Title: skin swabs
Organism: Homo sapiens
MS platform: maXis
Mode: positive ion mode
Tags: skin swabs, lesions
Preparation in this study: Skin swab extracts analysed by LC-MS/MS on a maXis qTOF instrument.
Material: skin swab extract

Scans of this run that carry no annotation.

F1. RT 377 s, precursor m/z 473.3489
TOP: 473.3442. MID: 227.2006 / 247.2055 / 471.3373. LOW: 103.0788 / 110.0980 / 127.1458 / 133.0879 / 135.1203 / 165.0933 / 177.1758 / 228.2048 / 464.3010 / 471.2950.

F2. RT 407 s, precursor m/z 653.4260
TOP: 653.4233. MID: 553.2999. LOW: 89.0582 / 168.1208 / 230.1874 / 232.1333 / 273.2419 / 319.2090 / 347.1693 / 513.2642 / 649.4760 / 650.4476 / 651.4050 / 651.9125.

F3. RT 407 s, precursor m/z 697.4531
TOP: 697.4525. LOW: 153.1620 / 170.0976 / 185.1903 / 243.1159 / 273.2562 / 305.1744 / 333.0713 / 353.1624 / 623.3826 / 635.3331 / 677.4664 / 695.4170 / 695.9014.

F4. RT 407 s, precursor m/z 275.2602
TOP: 85.1029 / 117.0935 / 199.2044. HIGH: 135.0987 / 136.1064 / 203.0310 / 257.2306. MID: 99.1139 / 115.0537 / 142.1647 / 172.9807 / 182.1971 / 231.2096 / 234.8296.

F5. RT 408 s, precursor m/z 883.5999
TOP: 883.5946. MID: 879.6357. LOW: 133.0851 / 134.0865 / 137.9458 / 206.1338 / 228.1169 / 375.3133 / 626.6656 / 795.5257 / 823.5644 / 880.6616 / 881.5694 / 881.6337.

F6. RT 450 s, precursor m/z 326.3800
TOP: 326.3776. LOW: 115.9555 / 121.0923 / 242.9986 / 249.8811 / 256.2620.

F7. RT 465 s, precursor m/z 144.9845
TOP: 144.9809. HIGH: 121.9662 / 131.9613. MID: 103.9566 / 117.9580 / 119.9730 / 122.9703 / 126.9694 / 127.9739. LOW: 132.9436 / 132.9598.

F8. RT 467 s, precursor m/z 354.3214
TOP: 331.2975. MID: 76.9967 / 97.1030 / 99.0611 / 100.0594 / 101.0423 / 172.0817 / 181.1824 / 268.2565 / 313.2806 / 314.2916 / 332.2905 / 336.2991 / 352.3886.

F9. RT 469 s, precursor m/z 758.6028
TOP: 758.5948. HIGH: 756.5358. MID: 89.0628 / 117.0914 / 133.1036 / 177.1126 / 213.2287 / 257.2488 / 301.2712 / 491.4055 / 741.5873 / 742.5622 / 757.0447. LOW: 228.1381.

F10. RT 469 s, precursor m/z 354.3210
TOP: 331.3020 / 354.3250. HIGH: 313.2974. MID: 99.0657 / 101.0416 / 103.0553 / 111.0707 / 113.0768 / 117.0732 / 125.0747 / 228.1259 / 313.2115 / 314.2891 / 336.3059.

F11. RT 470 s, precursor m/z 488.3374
TOP: 294.2132 / 485.3818. HIGH: 377.2133 / 485.8460 / 486.3778. MID: 126.1418 / 250.1825 / 263.1666 / 271.1477 / 286.0728 / 294.7050 / 378.2174 / 463.2747 / 485.3499.

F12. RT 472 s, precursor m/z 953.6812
TOP: 953.6719. MID: 951.6500. LOW: 222.1766 / 228.1187 / 392.2179 / 415.2613 / 434.2538 / 488.3198 / 578.9624 / 656.4395 / 751.9991 / 930.2325 / 949.6116 / 949.6981.
